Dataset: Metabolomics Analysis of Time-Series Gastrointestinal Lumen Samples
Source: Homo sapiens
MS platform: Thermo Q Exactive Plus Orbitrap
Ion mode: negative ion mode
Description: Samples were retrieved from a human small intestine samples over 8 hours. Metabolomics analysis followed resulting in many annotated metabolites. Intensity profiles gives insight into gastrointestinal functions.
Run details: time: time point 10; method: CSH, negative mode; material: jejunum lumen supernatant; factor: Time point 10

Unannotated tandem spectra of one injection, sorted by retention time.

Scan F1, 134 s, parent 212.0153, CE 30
mz 92.049, height 297
mz 134.026, height 55
mz 136.042, height 237
mz 141.000, height 326
mz 146.096, height 504
mz 148.111, height 1000
mz 156.011, height 184

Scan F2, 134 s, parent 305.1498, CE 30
mz 76.310, height 1000

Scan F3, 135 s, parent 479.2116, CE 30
mz 154.946, height 711
mz 172.956, height 1000
mz 198.080, height 101
mz 305.247, height 312

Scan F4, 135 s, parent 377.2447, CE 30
mz 70.197, height 1000
mz 79.978, height 833
mz 208.510, height 941
mz 279.721, height 957

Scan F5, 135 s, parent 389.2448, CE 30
mz 120.972, height 377
mz 133.899, height 415
mz 152.860, height 383
mz 185.816, height 383
mz 197.833, height 1000
mz 197.853, height 917
mz 245.854, height 398
mz 304.207, height 618
mz 327.228, height 638

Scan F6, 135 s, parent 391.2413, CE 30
mz 100.107, height 134
mz 197.811, height 216
mz 197.830, height 691
mz 248.804, height 146
mz 331.265, height 1000

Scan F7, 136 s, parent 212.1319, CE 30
mz 92.049, height 301
mz 134.026, height 63
mz 136.042, height 222
mz 141.000, height 346
mz 146.096, height 477
mz 148.111, height 1000
mz 156.011, height 220

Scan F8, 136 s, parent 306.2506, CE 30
mz 262.262, height 6
mz 306.251, height 1000

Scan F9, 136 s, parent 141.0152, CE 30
mz 104.758, height 1000

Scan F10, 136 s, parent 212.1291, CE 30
mz 92.049, height 348
mz 134.027, height 61
mz 136.042, height 228
mz 141.000, height 352
mz 146.096, height 481
mz 148.111, height 1000
mz 156.011, height 235

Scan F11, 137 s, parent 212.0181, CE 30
mz 92.049, height 324
mz 134.026, height 49
mz 136.042, height 252
mz 141.000, height 368
mz 146.096, height 460
mz 148.111, height 1000
mz 156.011, height 201

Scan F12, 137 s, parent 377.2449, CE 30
mz 82.953, height 694
mz 258.142, height 717
mz 294.889, height 896
mz 316.870, height 1000

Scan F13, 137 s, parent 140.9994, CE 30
mz 70.790, height 882
mz 79.480, height 1000

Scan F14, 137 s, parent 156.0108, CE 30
mz 79.980, height 22
mz 92.049, height 486
mz 156.011, height 1000

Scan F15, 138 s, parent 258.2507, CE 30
mz 197.946, height 9
mz 258.251, height 1000

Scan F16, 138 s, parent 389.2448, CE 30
mz 162.149, height 747
mz 202.932, height 761
mz 203.120, height 1000
mz 224.930, height 968
mz 293.792, height 689
mz 302.099, height 751

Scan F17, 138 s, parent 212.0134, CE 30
mz 92.049, height 315
mz 134.026, height 65
mz 136.042, height 287
mz 141.000, height 364
mz 146.096, height 507
mz 148.111, height 1000
mz 156.011, height 206

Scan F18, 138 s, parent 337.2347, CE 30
mz 255.232, height 1000
mz 337.234, height 174

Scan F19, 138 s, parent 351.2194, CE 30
mz 255.232, height 1000

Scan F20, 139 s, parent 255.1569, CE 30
mz 255.167, height 11
mz 255.232, height 1000
mz 255.281, height 7
mz 255.314, height 8

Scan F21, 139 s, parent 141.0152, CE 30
mz 75.373, height 901
mz 141.019, height 1000

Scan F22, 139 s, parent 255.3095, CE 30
mz 255.168, height 9
mz 255.232, height 1000
mz 255.296, height 6
mz 255.313, height 8

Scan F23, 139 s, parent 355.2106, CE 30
mz 78.964, height 56
mz 98.970, height 875
mz 255.232, height 1000
mz 256.236, height 73
mz 257.238, height 115

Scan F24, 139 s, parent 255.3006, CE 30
mz 255.169, height 7
mz 255.182, height 6
mz 255.232, height 1000
mz 255.282, height 6
mz 255.297, height 8
mz 255.310, height 7

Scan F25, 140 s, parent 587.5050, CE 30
mz 255.232, height 1000

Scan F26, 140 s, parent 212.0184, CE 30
mz 92.049, height 303
mz 136.042, height 226
mz 141.000, height 302
mz 146.096, height 472
mz 148.111, height 1000
mz 156.011, height 223
mz 212.014, height 66

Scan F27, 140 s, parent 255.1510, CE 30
mz 255.169, height 10
mz 255.232, height 1000
mz 255.296, height 5
mz 255.313, height 8

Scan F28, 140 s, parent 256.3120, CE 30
mz 256.235, height 1000
mz 256.301, height 12

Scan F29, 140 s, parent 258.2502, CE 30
mz 258.187, height 7
mz 258.251, height 1000

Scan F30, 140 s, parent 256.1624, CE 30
mz 256.235, height 1000
mz 256.301, height 12
